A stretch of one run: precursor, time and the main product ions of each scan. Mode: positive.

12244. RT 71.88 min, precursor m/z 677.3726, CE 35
423.1698 = 33, 425.3625 = 37, 427.3475 = 79, 434.9351 = 30, 445.3967 = 42, 460.8956 = 48, 465.4065 = 29, 502.7824 = 28, 507.3216 = 33, 539.3587 = 29, 550.2747 = 41, 557.2979 = 41, 584.1630 = 35, 603.2589 = 39, 618.2689 = 30, 631.1774 = 57, 634.8812 = 29, 659.1364 = 100

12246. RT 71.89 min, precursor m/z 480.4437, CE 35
247.1454 = 14, 251.0968 = 21, 333.1827 = 19, 336.7730 = 13, 340.2509 = 16, 344.1888 = 25, 346.1960 = 23, 371.7552 = 31, 390.4268 = 30, 393.1475 = 18, 393.8891 = 20, 416.7252 = 20, 423.3429 = 50, 436.1893 = 38, 439.1153 = 23, 444.8045 = 25, 462.2671 = 100, 463.1313 = 70

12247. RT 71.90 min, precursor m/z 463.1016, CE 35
149.0553 = 10, 192.9074 = 9, 247.1923 = 13, 301.0136 = 100, 316.2277 = 8, 331.2536 = 11, 346.4112 = 9, 349.1728 = 14, 354.4329 = 19, 355.3505 = 14, 364.2883 = 7, 397.0737 = 11, 402.3640 = 14, 403.1518 = 29, 413.8092 = 11, 442.9900 = 7, 444.3127 = 17, 445.2287 = 40

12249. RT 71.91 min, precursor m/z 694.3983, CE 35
261.0817 = 15, 335.3604 = 16, 353.2821 = 41, 365.0043 = 7, 405.4229 = 19, 463.3574 = 7, 465.9850 = 9, 479.3369 = 9, 480.2929 = 15, 497.3275 = 100, 514.9091 = 11, 595.2285 = 6, 634.1027 = 11, 657.3425 = 6, 659.4245 = 40, 675.3855 = 8, 676.1423 = 26, 676.9475 = 8

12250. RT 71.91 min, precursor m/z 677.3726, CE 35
210.1690 = 16, 332.0214 = 15, 355.0816 = 15, 407.4060 = 24, 423.7011 = 100, 431.4071 = 36, 513.6755 = 27, 515.5816 = 15, 533.4199 = 24, 579.1330 = 16, 591.8178 = 13, 592.8704 = 13, 631.8513 = 23, 633.1522 = 16, 635.9151 = 14, 658.5443 = 41, 659.3354 = 34, 660.1599 = 25

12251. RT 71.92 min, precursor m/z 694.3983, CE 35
286.3316 = 26, 291.2020 = 22, 315.0633 = 18, 329.0557 = 16, 393.3317 = 19, 449.0345 = 16, 486.3070 = 15, 497.8835 = 26, 498.5460 = 22, 522.9526 = 16, 531.3106 = 15, 551.5163 = 23, 561.5704 = 19, 597.3351 = 16, 621.5891 = 25, 659.7155 = 41, 660.5773 = 33, 677.2944 = 100

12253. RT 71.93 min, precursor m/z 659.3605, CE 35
261.2078 = 9, 303.2495 = 18, 323.2877 = 9, 327.3177 = 13, 333.3879 = 17, 335.2760 = 43, 351.2188 = 27, 369.3564 = 35, 377.3494 = 31, 387.1951 = 28, 419.3243 = 18, 425.2217 = 13, 443.3094 = 100, 461.4435 = 47, 479.3170 = 95, 497.3641 = 27, 627.2830 = 12, 641.2199 = 18

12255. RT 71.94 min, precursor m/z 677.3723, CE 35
328.9646 = 66, 339.0995 = 78, 341.0900 = 100, 405.4342 = 49, 443.4908 = 35, 451.4291 = 63, 472.1953 = 34, 497.5717 = 37, 514.7045 = 34, 517.0208 = 48, 519.6161 = 54, 533.3398 = 36, 563.3284 = 57, 619.3807 = 84, 623.3928 = 50, 633.7142 = 58, 658.9014 = 61, 659.5846 = 45

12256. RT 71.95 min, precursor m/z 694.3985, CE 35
307.1718 = 52, 393.4052 = 37, 403.7156 = 39, 469.0868 = 44, 497.2028 = 42, 501.1370 = 68, 509.1719 = 38, 533.1155 = 44, 576.5279 = 54, 586.6978 = 31, 595.1258 = 48, 597.5473 = 47, 614.0374 = 49, 635.2811 = 100, 637.5325 = 31, 641.5339 = 30, 649.1553 = 41, 677.2254 = 68

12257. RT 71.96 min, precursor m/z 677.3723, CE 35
233.1776 = 7, 246.1873 = 17, 271.3217 = 5, 318.3873 = 5, 336.9653 = 9, 378.4596 = 6, 422.3897 = 5, 426.4618 = 14, 481.4075 = 8, 489.0428 = 11, 493.2785 = 9, 527.9182 = 6, 548.4642 = 6, 575.2090 = 17, 640.3522 = 5, 659.2055 = 6, 660.4445 = 100, 661.4189 = 9

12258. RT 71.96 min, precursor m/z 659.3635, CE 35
259.2778 = 14, 261.1997 = 11, 303.3370 = 11, 327.3358 = 20, 333.0883 = 18, 335.2471 = 62, 345.3363 = 15, 351.3453 = 37, 369.3658 = 37, 377.3471 = 33, 387.1919 = 33, 405.1232 = 17, 425.4741 = 16, 443.4269 = 91, 461.3442 = 84, 479.3163 = 100, 497.2151 = 31, 641.1824 = 17

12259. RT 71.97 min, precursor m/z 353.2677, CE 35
123.0751 = 3, 135.1662 = 2, 147.0479 = 2, 149.1253 = 3, 159.1172 = 3, 163.1343 = 4, 173.1816 = 5, 177.1306 = 3, 187.1570 = 4, 243.1846 = 27, 244.2968 = 20, 245.0703 = 3, 253.1258 = 5, 261.2042 = 100, 263.2592 = 5, 279.1938 = 11, 317.3705 = 4, 335.2943 = 48

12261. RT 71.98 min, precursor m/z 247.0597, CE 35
217.1004 = 3, 231.9948 = 100

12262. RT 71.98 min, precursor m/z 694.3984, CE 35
299.3411 = 19, 301.2189 = 33, 315.0649 = 34, 365.2763 = 44, 439.2479 = 18, 451.3672 = 19, 452.5310 = 18, 481.2870 = 21, 482.8962 = 25, 533.5298 = 23, 549.4218 = 19, 563.4980 = 28, 581.8751 = 23, 635.4188 = 49, 637.7159 = 19, 638.3821 = 27, 677.4775 = 100, 679.2530 = 24

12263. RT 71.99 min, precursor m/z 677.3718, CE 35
257.1500 = 32, 355.9532 = 47, 364.4435 = 40, 414.0690 = 27, 420.0591 = 49, 444.3345 = 36, 457.4059 = 33, 477.1976 = 57, 511.7709 = 27, 522.4059 = 53, 524.9448 = 34, 537.6069 = 42, 604.6575 = 38, 625.4172 = 100, 631.7137 = 27, 660.0590 = 78, 660.7686 = 69, 661.4210 = 65

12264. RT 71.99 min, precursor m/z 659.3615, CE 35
243.2302 = 16, 303.3068 = 20, 327.3088 = 14, 333.2354 = 18, 335.3591 = 77, 341.3202 = 13, 345.2806 = 19, 351.3010 = 35, 369.3164 = 41, 377.2977 = 28, 387.4049 = 18, 419.3795 = 18, 425.3754 = 21, 443.4092 = 100, 461.3709 = 67, 479.4581 = 98, 497.3282 = 33, 641.1965 = 18

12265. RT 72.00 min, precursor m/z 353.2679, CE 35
137.1056 = 3, 149.0685 = 5, 159.1360 = 4, 161.0661 = 5, 163.1127 = 4, 173.1450 = 3, 177.1291 = 4, 187.1102 = 3, 233.1813 = 3, 243.1967 = 32, 244.3073 = 12, 245.0471 = 3, 253.2840 = 5, 261.2693 = 100, 263.2650 = 3, 279.2131 = 13, 317.2747 = 6, 335.2570 = 47

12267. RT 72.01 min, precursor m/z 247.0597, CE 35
217.0738 = 2, 232.0286 = 100

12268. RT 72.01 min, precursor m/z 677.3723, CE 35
220.7556 = 39, 259.0204 = 19, 271.0556 = 41, 281.2048 = 41, 347.2245 = 23, 405.3976 = 22, 441.7637 = 23, 508.2375 = 53, 542.8986 = 100, 544.6138 = 55, 558.0641 = 31, 578.9698 = 35, 614.3583 = 32, 642.7814 = 32, 646.4531 = 24, 649.8611 = 20, 652.4799 = 22, 660.2874 = 66

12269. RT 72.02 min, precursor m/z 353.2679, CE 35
120.9909 = 2, 123.1319 = 3, 135.0724 = 3, 145.0175 = 2, 147.1610 = 2, 149.0194 = 4, 159.0886 = 3, 160.9721 = 2, 163.0850 = 4, 173.1606 = 6, 177.1674 = 3, 187.0686 = 3, 243.2297 = 30, 253.2121 = 3, 261.1551 = 100, 279.2056 = 10, 317.2886 = 4, 335.2466 = 39

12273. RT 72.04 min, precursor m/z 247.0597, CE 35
217.0538 = 3, 232.0228 = 100

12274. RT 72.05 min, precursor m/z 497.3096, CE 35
159.0942 = 7, 261.1639 = 22, 297.2867 = 7, 301.2294 = 7, 303.2702 = 8, 315.3248 = 7, 317.3119 = 11, 327.3340 = 7, 333.2130 = 13, 335.2395 = 100, 369.2755 = 18, 377.2915 = 8, 387.3341 = 12, 389.3272 = 9, 405.2388 = 8, 443.4178 = 36, 461.3592 = 28, 479.4002 = 43

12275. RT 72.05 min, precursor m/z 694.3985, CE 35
277.1369 = 5, 317.2366 = 3, 331.3799 = 3, 335.2620 = 3, 336.4153 = 3, 358.1793 = 100, 358.8185 = 21, 455.2334 = 4, 462.2531 = 2, 488.4427 = 5, 521.6244 = 3, 524.4485 = 3, 534.5379 = 23, 535.7170 = 3, 615.3193 = 77, 615.9257 = 60, 638.2921 = 2, 660.5670 = 5

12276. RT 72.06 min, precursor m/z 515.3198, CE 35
255.1874 = 8, 295.3700 = 11, 354.3472 = 6, 355.2446 = 6, 365.7489 = 13, 373.1597 = 7, 383.2752 = 23, 415.1288 = 8, 427.0103 = 10, 427.6537 = 6, 441.2895 = 5, 445.4298 = 6, 450.8995 = 12, 455.1970 = 6, 479.3843 = 12, 492.0782 = 6, 497.3546 = 100, 505.9999 = 15

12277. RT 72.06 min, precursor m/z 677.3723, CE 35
271.0874 = 100, 341.1130 = 33, 363.2403 = 17, 377.4008 = 21, 379.2353 = 22, 463.3898 = 74, 490.2648 = 28, 497.2191 = 23, 545.1391 = 21, 591.6210 = 23, 593.2340 = 43, 611.6226 = 19, 612.7374 = 24, 619.5073 = 32, 621.2510 = 18, 635.7960 = 39, 642.5134 = 31, 661.1700 = 50

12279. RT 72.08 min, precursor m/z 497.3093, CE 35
159.1249 = 6, 173.1732 = 9, 187.1391 = 7, 259.2276 = 7, 261.1757 = 19, 303.2391 = 11, 315.3340 = 8, 317.2455 = 10, 327.2647 = 7, 333.2650 = 9, 335.3229 = 100, 351.3257 = 18, 369.3423 = 23, 387.1648 = 9, 425.4090 = 9, 443.3728 = 28, 461.3263 = 28, 479.2665 = 48

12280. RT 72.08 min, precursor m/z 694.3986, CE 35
228.0770 = 2, 277.0895 = 2, 293.1362 = 2, 358.1570 = 100, 358.7979 = 33, 439.6924 = 2, 502.9064 = 2, 520.3591 = 5, 534.6263 = 10, 537.4920 = 2, 565.3126 = 2, 579.5801 = 4, 615.3400 = 53, 615.9911 = 30, 650.2274 = 2, 653.9224 = 2, 677.6711 = 8, 678.5950 = 6

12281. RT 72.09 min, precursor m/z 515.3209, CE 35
183.1981 = 24, 237.2328 = 19, 252.9830 = 19, 271.1473 = 18, 297.2140 = 21, 327.1907 = 28, 369.2343 = 19, 383.2479 = 58, 385.1211 = 22, 389.3257 = 25, 419.4327 = 71, 427.3726 = 39, 444.1683 = 18, 471.1133 = 20, 472.1376 = 30, 473.4678 = 55, 474.1196 = 18, 497.2186 = 100

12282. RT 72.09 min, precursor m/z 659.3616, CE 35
244.1674 = 12, 304.2100 = 22, 335.2877 = 41, 336.3349 = 61, 352.1689 = 30, 370.3209 = 14, 377.1718 = 23, 378.2816 = 12, 388.3184 = 18, 420.2881 = 15, 426.3431 = 25, 443.4167 = 18, 444.3007 = 100, 461.3938 = 27, 462.3872 = 64, 479.3929 = 36, 480.3663 = 96, 498.2256 = 30

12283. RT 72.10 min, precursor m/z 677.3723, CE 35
255.0325 = 9, 270.9519 = 100, 301.1554 = 32, 327.3699 = 13, 363.2340 = 13, 387.2702 = 10, 463.2814 = 12, 491.3982 = 8, 517.6725 = 9, 535.6000 = 8, 546.9874 = 9, 549.5698 = 16, 589.2007 = 9, 621.6555 = 12, 643.4519 = 7, 647.1909 = 12, 651.3738 = 8, 661.5312 = 13

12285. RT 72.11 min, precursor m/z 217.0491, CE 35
114.9531 = 1, 117.0061 = 2, 145.0306 = 1, 161.0658 = 2, 173.0313 = 13, 189.0697 = 2, 201.9453 = 100

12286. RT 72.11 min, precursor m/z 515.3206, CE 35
179.0458 = 23, 181.2112 = 25, 213.0312 = 26, 256.2845 = 40, 267.2884 = 27, 269.1121 = 33, 292.9240 = 36, 298.0172 = 23, 321.2523 = 26, 385.1002 = 29, 400.1929 = 20, 407.1459 = 25, 426.9152 = 19, 441.2933 = 46, 461.4030 = 35, 486.1688 = 25, 496.7803 = 30, 497.4864 = 100

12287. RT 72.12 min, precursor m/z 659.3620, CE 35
335.3217 = 21, 336.3568 = 46, 351.2766 = 14, 352.2083 = 15, 369.1899 = 15, 370.3059 = 49, 378.3056 = 15, 420.4340 = 19, 426.4144 = 17, 443.2709 = 34, 444.3986 = 100, 461.2474 = 12, 462.4235 = 55, 479.2332 = 30, 480.3273 = 72, 497.6810 = 16, 498.3533 = 36, 642.3305 = 24

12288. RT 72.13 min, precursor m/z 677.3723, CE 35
265.0315 = 12, 270.9866 = 100, 301.1229 = 28, 425.3733 = 22, 433.3829 = 14, 435.3375 = 32, 451.3763 = 34, 475.5478 = 12, 536.6934 = 18, 547.3083 = 29, 549.3544 = 12, 588.2939 = 16, 592.8939 = 27, 601.6758 = 17, 619.2640 = 29, 631.2904 = 35, 647.3232 = 20, 661.3903 = 66

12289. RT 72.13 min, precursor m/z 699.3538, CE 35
347.1627 = 3, 365.1584 = 7, 421.2440 = 3, 537.3760 = 100, 538.3996 = 14

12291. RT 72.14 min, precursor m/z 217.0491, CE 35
117.0481 = 1, 144.9986 = 1, 161.0521 = 1, 173.0255 = 12, 189.0917 = 2, 201.9969 = 100

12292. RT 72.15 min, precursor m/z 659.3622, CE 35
303.2957 = 9, 335.3411 = 26, 336.2858 = 52, 369.2536 = 8, 370.3339 = 22, 377.2433 = 13, 378.3538 = 13, 388.3433 = 8, 406.2264 = 11, 420.3289 = 13, 443.3297 = 21, 444.2875 = 52, 461.4556 = 14, 462.4060 = 45, 479.1852 = 22, 480.2390 = 100, 498.0922 = 28, 642.1197 = 19

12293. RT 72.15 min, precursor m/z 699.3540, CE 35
259.2062 = 2, 347.1133 = 3, 365.1830 = 9, 421.2068 = 4, 537.3275 = 100, 538.4198 = 15

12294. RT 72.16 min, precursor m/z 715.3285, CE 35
293.2789 = 100, 311.2655 = 34, 315.0596 = 39, 321.8588 = 28, 343.1561 = 21, 379.3577 = 32, 395.4425 = 49, 441.5034 = 19, 455.0978 = 60, 471.4052 = 18, 473.1771 = 23, 548.1994 = 18, 553.6036 = 64, 568.3337 = 17, 618.6655 = 37, 641.5436 = 18, 679.6678 = 24, 697.4875 = 53

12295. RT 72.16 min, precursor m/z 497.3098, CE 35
262.2597 = 13, 292.3579 = 6, 316.3893 = 11, 318.2837 = 8, 335.2658 = 22, 336.2650 = 100, 352.4218 = 13, 370.3292 = 20, 387.3595 = 6, 388.3468 = 9, 390.4622 = 6, 406.3673 = 10, 426.4285 = 7, 438.6567 = 7, 444.4313 = 39, 453.4083 = 6, 462.3524 = 33, 480.3274 = 48

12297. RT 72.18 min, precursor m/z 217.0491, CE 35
117.0197 = 2, 145.0354 = 2, 161.1058 = 1, 173.0558 = 15, 189.0473 = 2, 201.9935 = 100

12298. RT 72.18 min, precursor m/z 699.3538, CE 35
305.1013 = 1, 347.0545 = 2, 365.2239 = 8, 421.1453 = 3, 537.3494 = 100, 538.3743 = 15

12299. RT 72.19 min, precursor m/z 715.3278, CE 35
213.0004 = 63, 265.1289 = 42, 302.7603 = 45, 393.2274 = 51, 455.1611 = 53, 467.4582 = 54, 539.3712 = 59, 553.4045 = 37, 567.2155 = 72, 576.3070 = 39, 585.3293 = 58, 619.8104 = 41, 623.5959 = 39, 629.6983 = 100, 667.5562 = 43, 678.3765 = 51, 697.6786 = 49, 698.5002 = 51

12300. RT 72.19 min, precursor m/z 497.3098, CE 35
244.2166 = 10, 262.2395 = 10, 297.1907 = 9, 300.2172 = 10, 304.1300 = 11, 316.1272 = 16, 318.1169 = 10, 326.2054 = 11, 335.2775 = 34, 336.2591 = 100, 352.3274 = 16, 370.2675 = 28, 390.3840 = 10, 406.1895 = 10, 444.3848 = 55, 462.4619 = 47, 480.1974 = 67, 481.2786 = 11

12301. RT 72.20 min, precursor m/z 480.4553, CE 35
265.2531 = 14, 266.2493 = 17, 311.3859 = 17, 314.0959 = 14, 346.0707 = 17, 358.1761 = 12, 366.3855 = 27, 372.3735 = 28, 394.2364 = 21, 395.2016 = 20, 409.0528 = 13, 420.4096 = 31, 423.3135 = 35, 429.1530 = 22, 448.1513 = 11, 449.4137 = 15, 462.1993 = 100, 463.1053 = 43

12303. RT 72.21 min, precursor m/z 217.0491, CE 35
115.0144 = 1, 117.0371 = 2, 145.0600 = 2, 160.9972 = 1, 173.0611 = 14, 174.0134 = 10, 188.9972 = 2, 190.0422 = 2, 201.9410 = 100, 202.9933 = 73

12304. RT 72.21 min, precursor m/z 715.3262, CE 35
325.1185 = 33, 369.2650 = 55, 384.2767 = 57, 399.1290 = 24, 419.2238 = 26, 460.0641 = 36, 496.9199 = 24, 518.4990 = 34, 533.5549 = 49, 554.2155 = 32, 582.7556 = 40, 597.3668 = 29, 652.7703 = 28, 655.8427 = 31, 657.2216 = 29, 683.4695 = 34, 686.5240 = 31, 697.1122 = 100

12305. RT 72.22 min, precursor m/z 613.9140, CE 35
253.2052 = 36, 285.2614 = 21, 353.2482 = 23, 367.2231 = 34, 383.1851 = 33, 485.6722 = 36, 498.2523 = 23, 521.4543 = 19, 525.5611 = 27, 549.4418 = 21, 553.4731 = 56, 567.4451 = 19, 569.1151 = 43, 577.3558 = 26, 579.2750 = 23, 582.1269 = 29, 595.4173 = 100, 596.3625 = 35

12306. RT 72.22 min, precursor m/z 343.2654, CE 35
236.1613 = 2, 307.2901 = 4, 325.2097 = 100

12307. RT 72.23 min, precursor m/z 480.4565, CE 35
193.0571 = 15, 272.9917 = 17, 305.1275 = 12, 319.3321 = 22, 346.1071 = 18, 371.7836 = 26, 372.9304 = 14, 376.2402 = 11, 382.2013 = 19, 420.1832 = 15, 422.1715 = 14, 423.3957 = 70, 424.2516 = 11, 437.1343 = 13, 445.2890 = 19, 450.7997 = 12, 462.2802 = 100, 463.3526 = 37

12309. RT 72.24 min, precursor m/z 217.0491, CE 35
114.9920 = 1, 117.0884 = 2, 144.9960 = 2, 146.1033 = 1, 161.0466 = 2, 173.0077 = 13, 174.0568 = 10, 188.9759 = 2, 190.1303 = 1, 201.9900 = 100, 202.9692 = 67

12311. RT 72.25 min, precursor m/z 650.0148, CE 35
271.0833 = 67, 309.1512 = 26, 395.1868 = 65, 396.1935 = 28, 445.2078 = 31, 453.1373 = 31, 520.9927 = 46, 540.3127 = 27, 557.3070 = 24, 561.1665 = 30, 576.0437 = 31, 590.4125 = 24, 591.3207 = 34, 593.3251 = 32, 614.2475 = 24, 626.5396 = 36, 631.4102 = 57, 632.3270 = 100

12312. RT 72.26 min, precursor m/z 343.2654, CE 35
236.0616 = 2, 245.0651 = 1, 296.8526 = 1, 307.1358 = 3, 325.2695 = 100

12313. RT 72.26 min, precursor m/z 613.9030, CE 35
261.1180 = 17, 291.1896 = 13, 325.1381 = 28, 341.2027 = 11, 357.3762 = 13, 465.5388 = 11, 468.5087 = 14, 469.4260 = 20, 481.2737 = 40, 525.3698 = 13, 532.1938 = 16, 563.9504 = 13, 566.8215 = 15, 567.4528 = 23, 569.3618 = 61, 583.3035 = 20, 595.1768 = 100, 596.4471 = 27

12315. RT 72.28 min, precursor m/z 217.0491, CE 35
117.0855 = 2, 118.0242 = 1, 143.0206 = 2, 145.0585 = 2, 146.1086 = 2, 161.0231 = 2, 162.0371 = 2, 173.0061 = 15, 174.0712 = 13, 188.9433 = 3, 190.0527 = 3, 201.9779 = 100, 202.9548 = 96

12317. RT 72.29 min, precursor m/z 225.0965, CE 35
104.9424 = 9, 109.0005 = 5, 111.0180 = 8, 146.9809 = 16, 160.8880 = 10, 164.9785 = 17, 167.1394 = 6, 169.1092 = 11, 179.0159 = 13, 182.1329 = 5, 183.1709 = 24, 184.0514 = 23, 188.9828 = 10, 197.1922 = 15, 207.0540 = 100, 208.0360 = 13, 209.0106 = 29, 210.2622 = 8

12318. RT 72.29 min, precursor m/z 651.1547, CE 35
271.0439 = 98, 272.1931 = 90, 314.1730 = 2, 359.9998 = 3, 365.2469 = 2, 403.2028 = 2, 433.4666 = 7, 434.2386 = 6, 463.4218 = 2, 475.0710 = 3, 476.3257 = 2, 519.0775 = 24, 520.0904 = 100, 562.3053 = 2, 565.9601 = 6, 591.5176 = 2, 633.2392 = 2, 634.1977 = 3

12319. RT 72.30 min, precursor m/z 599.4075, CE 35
203.1769 = 3, 209.1318 = 4, 221.1492 = 11, 225.1065 = 4, 237.2146 = 4, 249.0713 = 4, 281.2826 = 6, 285.0738 = 4, 289.3299 = 4, 299.2358 = 5, 325.3170 = 3, 377.3481 = 8, 401.4307 = 5, 415.2334 = 4, 441.4985 = 8, 507.4226 = 100, 563.3963 = 7, 581.4388 = 53

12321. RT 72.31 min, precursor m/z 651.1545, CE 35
271.0157 = 100, 403.2518 = 2, 433.1347 = 4, 475.0898 = 3, 501.1871 = 1, 519.0435 = 54, 565.1492 = 7, 633.1264 = 2

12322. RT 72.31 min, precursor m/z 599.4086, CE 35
209.1511 = 4, 221.1753 = 13, 233.1764 = 4, 235.1549 = 3, 237.2451 = 3, 281.2181 = 4, 355.2723 = 3, 364.2944 = 5, 377.3572 = 7, 391.2631 = 8, 401.4066 = 4, 415.3610 = 3, 441.4263 = 5, 489.3278 = 5, 507.3477 = 100, 545.4910 = 3, 563.4792 = 7, 581.4274 = 48

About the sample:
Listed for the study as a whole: Petroselinum crispum, blank sample
Acquired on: LTQ-FT (Thermo Fisher Scientific)
Sample: cultivar: Paramount; organism: Petroselinum crispum; treatment: greenhouse grown; tissue: shoot
Project: LC-MS analysis of parsley
Repository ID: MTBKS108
